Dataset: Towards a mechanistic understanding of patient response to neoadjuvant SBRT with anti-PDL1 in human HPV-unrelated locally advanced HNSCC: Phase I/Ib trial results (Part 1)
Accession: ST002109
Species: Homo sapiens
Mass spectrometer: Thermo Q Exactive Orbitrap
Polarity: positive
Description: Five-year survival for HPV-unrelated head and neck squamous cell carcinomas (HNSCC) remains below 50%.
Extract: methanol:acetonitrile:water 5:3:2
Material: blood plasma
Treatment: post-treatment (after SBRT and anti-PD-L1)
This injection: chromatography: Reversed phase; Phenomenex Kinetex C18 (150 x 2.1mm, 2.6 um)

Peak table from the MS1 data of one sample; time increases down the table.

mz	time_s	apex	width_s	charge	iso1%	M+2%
255.206	119	1.1e5	4	-	-	-
342.277	119	1.0e5	3	-	-	-
742.573	119	1.0e5	7	1	50	-
95.061	119	9.9e4	11	-	-	-
169.122	119	9.8e4	5	-	-	-
285.289	119	9.6e4	2	-	-	-
133.101	119	9.4e4	4	-	-	-
772.583	119	9.3e4	7	1	46	-
570.354	119	9.0e4	6	-	-	-
227.200	119	8.7e4	2	-	-	-
744.552	119	8.6e4	9	-	-	-
386.289	119	8.5e4	3	-	-	-
340.094	119	7.5e4	3	-	-	-
123.117	119	7.3e4	8	-	-	-
153.127	119	7.1e4	8	-	-	-
790.558	119	6.3e4	9	1	40	-
297.242	119	6.3e4	6	-	-	-
89.069	119	6.1e4	9	-	-	-
706.537	119	6.0e4	8	-	-	-
746.567	119	6.0e4	8	-	-	-
458.347	119	6.0e4	3	-	-	-
366.264	119	5.5e4	4	-	-	-
209.117	119	5.4e4	2	-	-	-
416.315	119	5.4e4	2	-	-	-
215.164	119	5.4e4	2	-	-	-
799.666	119	5.1e4	6	-	-	-
833.586	119	5.0e4	6	-	-	-
272.258	119	4.9e4	4	-	-	-
209.153	119	4.7e4	8	-	-	-
150.128	119	4.5e4	5	-	-	-
141.127	119	4.4e4	5	-	-	-
251.127	119	4.3e4	5	-	-	-
197.165	119	4.1e4	5	-	-	-
414.299	119	4.1e4	5	-	-	-
172.152	119	4.0e4	3	-	-	-
95.086	119	3.9e4	5	-	-	-
232.190	119	3.8e4	3	-	-	-
450.321	119	3.8e4	2	-	-	-
223.096	119	3.8e4	3	-	-	-
119.086	119	3.7e4	8	-	-	-
788.428	119	3.5e4	2	-	-	-
235.205	119	3.2e4	3	-	-	-
185.154	119	3.2e4	4	-	-	-
114.063	119	2.8e4	4	-	-	-
650.438	119	2.7e4	5	-	-	-
142.086	119	2.4e4	3	-	-	-
214.180	119	1.6e5	3	-	-	-
730.537	119	9.5e4	3	1	37	-
171.138	119	8.9e4	10	-	-	-
227.164	119	8.8e4	4	-	-	-
295.226	119	7.7e4	4	-	-	-
770.565	119	6.5e4	6	1	40	-
622.407	119	4.8e4	6	-	-	-
478.330	119	4.8e4	7	-	-	-
673.526	119	4.7e4	6	-	-	-
225.185	119	4.4e4	4	-	-	-
171.101	119	4.1e4	4	-	-	-
207.174	119	3.8e4	3	-	-	-
768.553	119	3.5e4	3	-	-	-
311.221	119	2.8e4	2	-	-	-
185.117	119	2.5e4	2	-	-	-
281.247	119	4.9e4	6	-	-	-
277.128	120	1.1e5	3	-	-	-
107.086	120	2.7e4	2	-	-	-
173.078	120	2.7e4	2	-	-	-
546.353	120	2.3e5	8	1	32	-
356.279	120	1.8e5	3	1	31	-
331.247	120	1.0e5	2	-	-	-
163.112	120	7.6e4	5	-	-	-
746.604	120	7.1e4	8	-	-	-
203.091	120	5.1e4	3	-	-	-
841.339	120	2.9e4	2	-	-	-
391.284	120	2.9e4	2	-	-	-
124.076	120	2.6e4	2	-	-	-
368.279	120	2.8e5	3	1	15	-
800.614	120	1.5e5	9	-	-	-
322.185	120	1.2e5	3	-	-	-
443.232	120	9.2e4	3	-	-	-
792.588	120	8.5e4	7	1	47	-
832.583	120	8.1e4	9	-	-	-
155.143	120	5.4e4	5	-	-	-
790.619	120	5.0e4	6	-	-	-
423.288	120	4.9e4	3	-	-	-
444.236	120	4.5e4	3	-	-	-
745.556	120	3.8e4	5	-	-	-
87.092	120	3.8e4	6	-	-	-
313.237	120	3.7e4	5	-	-	-
770.597	120	3.6e4	3	-	-	-
650.182	120	3.4e4	3	-	-	-
388.305	120	3.3e4	3	-	-	-
338.341	120	3.3e4	4	-	-	-
242.284	120	3.2e4	3	-	-	-
814.627	120	3.1e4	2	-	-	-
299.110	120	2.9e4	2	-	-	-
100.051	120	2.9e4	2	-	-	-
139.075	120	2.6e4	4	-	-	-
157.122	120	2.5e4	4	-	-	-
255.159	120	2.2e4	5	-	-	-
769.558	120	2.0e4	4	-	-	-
279.231	120	1.9e4	2	-	-	-
83.081	121	1.1e5	4	-	-	-
212.020	121	2.7e4	4	-	-	-
144.982	121	2.6e5	16	-	-	-
230.248	121	2.2e5	4	1	20	-
254.247	121	1.5e5	4	-	-	-
83.487	121	7.5e4	3	-	-	-
217.104	121	6.4e4	2	-	-	-
163.075	121	5.7e4	3	-	-	-
108.081	121	5.5e4	5	-	-	-
190.050	121	3.7e4	5	-	-	-
214.253	121	3.3e4	3	-	-	-
103.131	121	3.0e4	4	-	-	-
183.138	121	2.9e4	4	-	-	-
153.091	121	2.6e4	4	-	-	-
83.032	121	2.2e4	3	-	-	-
200.237	121	2.2e4	2	-	-	-
194.154	121	2.0e4	3	-	-	-
105.091	121	1.8e4	4	-	-	-
527.295	121	5.8e4	7	-	-	-
720.588	122	1.3e4	5	-	-	-
526.292	122	2.1e5	5	-	-	-
224.062	122	1.6e5	3	-	-	-
231.101	122	1.2e5	2	-	-	-
264.090	122	9.8e4	3	-	-	-
185.096	122	7.7e4	3	-	-	-
801.618	122	6.8e4	10	-	-	-
454.292	122	6.2e4	5	-	-	-
273.253	122	5.6e4	3	-	-	-
356.071	122	5.0e4	3	-	-	-
83.082	122	4.7e4	5	-	-	-
229.180	122	4.5e4	3	-	-	-
193.159	122	4.5e4	3	-	-	-
330.246	122	4.2e4	2	-	-	-
358.295	122	3.8e4	3	-	-	-
394.295	122	3.6e4	3	-	-	-
136.022	122	3.2e4	4	-	-	-
283.238	122	3.0e4	6	-	-	-
380.255	122	2.9e4	5	-	-	-
175.148	122	2.9e4	3	-	-	-
239.127	122	2.8e4	3	-	-	-
818.601	122	2.3e4	3	-	-	-
181.122	122	2.2e4	2	-	-	-
771.571	122	2.1e4	5	-	-	-
153.139	122	2.1e4	5	-	-	-
281.165	122	1.9e4	5	-	-	-
151.075	122	1.8e4	3	-	-	-
322.258	122	1.8e4	5	-	-	-
766.537	122	1.6e4	4	-	-	-
136.112	122	1.5e4	4	-	-	-
740.522	122	1.5e4	5	-	-	-
370.295	123	2.9e5	4	1	24	-
269.258	123	2.1e5	4	-	-	-
146.980	123	1.3e5	15	-	-	-
191.164	123	5.3e4	3	-	-	-
233.111	123	5.0e4	3	-	-	-
250.178	123	3.4e4	2	-	-	-
246.152	123	3.2e4	3	-	-	-
156.042	123	3.1e4	2	-	-	-
94.066	123	2.9e4	5	-	-	-
207.033	123	2.2e4	3	-	-	-
479.296	123	1.8e4	4	-	-	-
122.925	123	1.7e4	3	-	-	-
452.277	123	1.5e4	2	-	-	-
112.896	123	1.3e4	4	-	-	-
467.348	123	1.6e4	4	-	-	-
168.065	123	1.3e4	3	-	-	-
279.093	124	2.3e5	3	1	17	-
432.310	124	1.3e5	4	1	32	-
463.232	124	9.8e4	3	1	32	-
597.364	124	7.2e4	3	1	51	-
109.065	124	6.4e4	4	-	-	-
268.263	124	6.2e4	5	1	27	58
414.299	124	6.1e4	3	1	29	-
177.164	124	4.3e4	4	-	-	-
195.174	124	2.8e4	4	-	-	-
180.102	124	2.3e4	4	-	-	-
129.139	124	1.6e4	3	-	-	-
213.185	124	1.4e4	4	-	-	-
526.264	124	6.9e4	3	-	-	-
302.305	124	4.1e4	2	-	-	-
595.349	124	3.0e4	3	-	-	-
209.117	124	1.2e4	3	-	-	-
450.321	125	2.7e5	4	1	30	5
305.159	125	3.7e4	4	-	-	-
329.316	125	3.6e4	3	-	-	-
192.138	125	2.9e4	3	-	-	-
472.303	125	1.8e4	4	-	-	-
225.148	125	1.2e4	2	-	-	-
396.310	125	1.1e4	2	-	-	-
327.008	125	5.6e4	2	-	-	-
329.005	125	5.5e4	2	-	-	-
557.244	125	3.3e4	2	1	27	-
311.185	125	2.8e4	2	-	-	-
372.243	125	1.6e4	2	-	-	-
255.206	125	1.5e4	3	-	-	-
270.315	125	1.5e4	2	-	-	-
327.141	125	1.1e4	5	-	-	-
724.526	125	7.9e3	7	-	-	-
741.525	125	7.3e3	3	-	-	-
788.670	125	6.0e3	5	-	-	-
364.357	126	8.3e3	4	-	-	-
387.193	126	3.6e4	3	-	-	-
421.317	126	1.6e4	3	-	-	-
305.222	127	2.6e4	3	-	-	-
393.286	127	1.8e4	3	-	-	-
376.259	127	1.2e4	3	-	-	-
831.569	127	5.2e3	4	-	-	-
460.269	127	2.4e5	3	1	27	6
432.238	127	1.6e5	3	1	26	-
225.196	127	5.0e4	6	1	15	12
372.311	127	4.4e4	3	1	21	-
541.249	127	4.2e4	2	-	-	-
295.190	127	3.9e4	2	-	-	-
119.086	127	3.6e4	5	-	-	-
453.167	127	3.3e4	4	1	21	-
282.279	127	2.5e4	6	-	-	-
286.143	127	2.2e4	3	1	32	-
177.055	127	2.2e4	3	-	-	-
300.290	127	1.2e4	3	-	-	-
422.326	127	1.2e4	2	-	-	-
488.301	127	9.4e3	4	-	-	-
249.206	127	8.8e3	2	-	-	-
183.174	127	6.3e3	4	-	-	-
327.271	127	6.3e3	4	-	-	-
388.196	127	5.8e3	2	-	-	-
144.138	127	4.6e3	4	-	-	-
304.300	128	8.7e4	3	1	22	-
172.170	128	2.8e4	3	-	-	-
417.217	128	1.6e4	4	-	-	-
282.142	128	4.5e3	3	-	-	-
167.154	128	4.2e3	3	-	-	-
137.133	129	9.1e3	3	-	-	-
179.107	129	7.8e3	3	-	-	-
213.196	129	6.2e3	3	-	-	-
338.061	129	5.3e4	3	1	19	34
437.193	129	4.7e4	5	1	32	-
281.138	129	2.4e4	5	-	-	-
585.271	129	1.1e4	2	-	-	-
150.066	129	9.7e3	4	-	-	-
299.149	129	9.3e3	6	-	-	-
212.201	130	1.5e5	3	1	12	-
258.279	130	1.6e4	3	-	-	-
296.295	130	9.6e3	9	-	-	-
829.553	130	6.7e3	9	-	-	-
398.326	130	3.7e4	3	1	25	-
122.925	130	1.5e4	10	-	-	-
81.071	130	8.4e3	5	-	-	-
153.085	130	4.2e3	2	-	-	-
302.232	131	1.1e4	2	-	-	-
170.096	131	9.4e3	12	-	-	-
149.060	131	8.5e3	2	-	-	-
183.080	131	7.9e3	3	-	-	-
285.206	131	7.7e3	3	-	-	-
424.342	132	1.1e5	3	1	32	-
298.347	132	1.2e4	2	-	-	-
307.188	132	7.9e3	2	-	-	-
118.065	132	6.3e3	5	-	-	-
183.087	132	5.2e3	3	-	-	-
195.101	133	2.6e4	2	-	-	-
279.206	133	2.3e4	2	-	-	-
616.176	133	1.3e4	11	1	45	-
322.066	133	2.1e5	2	1	18	37
281.165	134	4.3e4	4	-	-	-
352.357	134	9.2e3	6	-	-	-
213.142	134	6.1e3	3	-	-	-
123.055	135	9.1e4	6	-	-	-
103.956	135	6.5e3	3	-	-	-
73.077	135	6.1e3	5	-	-	-
465.128	135	7.7e3	3	-	-	-
186.185	135	5.4e3	3	-	-	-
82.639	136	1.9e4	5	-	-	-
269.107	136	8.7e3	9	-	-	-
156.102	136	6.2e3	4	-	-	-
232.985	137	1.4e4	7	-	-	-
140.011	137	8.6e3	2	-	-	-
139.158	137	8.2e3	4	-	-	-
135.003	137	7.0e3	5	-	-	-
267.172	137	7.2e4	2	-	-	-
98.985	137	1.2e4	2	-	-	-
256.263	137	8.2e3	8	-	-	-
196.119	137	6.6e3	5	-	-	-
235.169	138	1.4e4	4	-	-	-
120.056	138	9.6e4	6	-	-	-
147.079	138	1.4e4	5	-	-	-
136.076	138	1.1e4	11	-	-	-
118.065	138	8.0e3	8	-	-	-
669.176	138	7.9e3	10	-	-	-
595.135	138	7.1e3	7	-	-	-
86.072	138	7.1e3	5	-	-	-
196.091	138	6.9e3	2	-	-	-
178.081	138	6.8e3	5	-	-	-
332.331	138	4.8e4	4	1	28	-
402.358	138	2.2e4	3	-	-	-
163.075	138	2.0e4	2	-	-	-
365.135	138	1.4e4	2	-	-	-
83.049	138	1.0e4	3	-	-	-
831.569	138	8.6e3	7	-	-	-
132.085	138	8.6e3	5	-	-	-
70.041	138	7.2e3	2	-	-	-
400.342	139	1.3e5	3	1	24	-
253.227	139	2.9e4	5	-	-	-
168.065	139	1.1e4	14	-	-	-
141.014	139	1.0e4	5	-	-	-
79.042	139	9.5e3	8	-	-	-
66.035	139	9.2e3	8	-	-	-
89.060	139	9.1e3	3	-	-	-
134.045	139	9.1e3	3	-	-	-
115.076	139	7.8e3	4	-	-	-
82.639	139	2.3e4	2	-	-	-
83.486	139	2.3e4	2	-	-	-
832.582	139	1.7e4	2	-	-	-
83.040	139	1.7e4	5	-	-	-
233.078	139	1.5e4	4	-	-	-
200.201	139	1.3e4	5	-	-	-
150.077	139	9.9e3	8	-	-	-
390.112	139	8.5e3	9	-	-	-
181.026	139	8.4e3	7	-	-	-
167.081	139	8.3e3	8	-	-	-
234.098	139	7.7e3	4	-	-	-
112.095	139	7.3e3	2	-	-	-
399.250	140	2.5e4	2	-	-	-
219.174	140	2.4e4	2	-	-	-
272.258	140	1.9e4	4	-	-	-
241.074	140	1.1e4	12	-	-	-
173.078	140	1.1e4	12	-	-	-
86.084	140	9.2e3	9	-	-	-
122.925	140	9.5e3	3	-	-	-
81.018	140	6.3e3	4	-	-	-
70.030	140	7.8e3	5	-	-	-
166.086	140	7.8e3	3	-	-	-
178.072	140	6.4e3	7	-	-	-
427.361	141	4.2e4	4	-	-	-
301.141	141	2.0e4	3	-	-	-
149.023	141	8.1e4	4	-	-	-
279.159	141	7.1e4	4	1	21	-
205.086	141	2.1e4	3	-	-	-
100.113	141	8.3e3	4	-	-	-
115.070	142	7.7e3	12	-	-	-
178.097	142	7.2e3	3	-	-	-
426.357	142	1.8e5	4	-	-	-
326.378	142	3.9e4	2	-	-	-
83.081	142	2.2e4	6	-	-	-
190.050	142	1.6e4	5	-	-	-
372.347	142	1.3e4	2	-	-	-
118.065	142	8.7e3	3	-	-	-
227.154	142	6.6e3	4	-	-	-
284.331	142	4.3e4	3	-	-	-
112.095	142	7.9e3	5	-	-	-
204.124	142	7.8e3	5	-	-	-
733.556	143	1.2e4	7	-	-	-
356.070	143	9.7e3	10	-	-	-
170.096	143	9.0e3	4	-	-	-
194.140	143	7.9e3	5	-	-	-
207.033	143	7.7e3	4	-	-	-
121.040	143	7.3e3	6	-	-	-
152.045	143	7.3e3	5	-	-	-
146.060	143	6.8e3	4	-	-	-
120.056	143	1.1e5	5	-	-	-
113.060	143	5.3e4	3	-	-	-
298.082	143	1.6e4	12	-	-	-
158.081	143	1.4e4	40	-	-	-
147.079	143	1.1e4	2	-	-	-
248.059	143	1.0e4	6	-	-	-
281.052	143	8.9e3	11	-	-	-
206.058	143	8.3e3	2	-	-	-
140.126	143	7.4e3	11	-	-	-
230.103	143	7.4e3	3	-	-	-
315.093	143	7.0e3	3	-	-	-
339.345	144	6.6e4	3	-	-	-
115.039	144	1.4e4	16	-	-	-
374.098	144	1.1e4	11	-	-	-
769.592	144	1.1e4	8	-	-	-
228.232	144	9.8e3	14	-	-	-
203.093	144	9.5e3	12	-	-	-
269.107	144	8.7e3	10	-	-	-
429.089	144	8.4e3	3	-	-	-
178.080	144	7.9e3	4	-	-	-
391.284	144	8.9e3	5	-	-	-
299.061	144	8.8e3	3	-	-	-
86.037	144	6.8e3	3	-	-	-
112.063	145	8.3e4	9	-	-	-
101.043	145	6.7e4	30	-	-	-
196.091	145	7.4e3	5	-	-	-
113.060	145	5.1e4	3	-	-	-
79.042	145	1.0e4	5	-	-	-
109.059	145	1.0e4	18	-	-	-
116.053	145	9.8e3	8	-	-	-
669.175	145	7.4e3	4	-	-	-
168.113	145	8.0e3	7	-	-	-
82.639	146	2.7e4	2	-	-	-
776.606	146	1.2e4	5	-	-	-
772.582	146	1.1e4	5	-	-	-
555.177	146	9.0e3	4	-	-	-
145.986	146	8.9e3	4	-	-	-
139.158	146	8.6e3	3	-	-	-
838.508	146	8.0e3	10	-	-	-
247.096	146	1.3e4	9	-	-	-
169.145	146	1.0e4	10	-	-	-
151.070	146	9.5e3	7	-	-	-
281.051	146	9.0e3	3	-	-	-
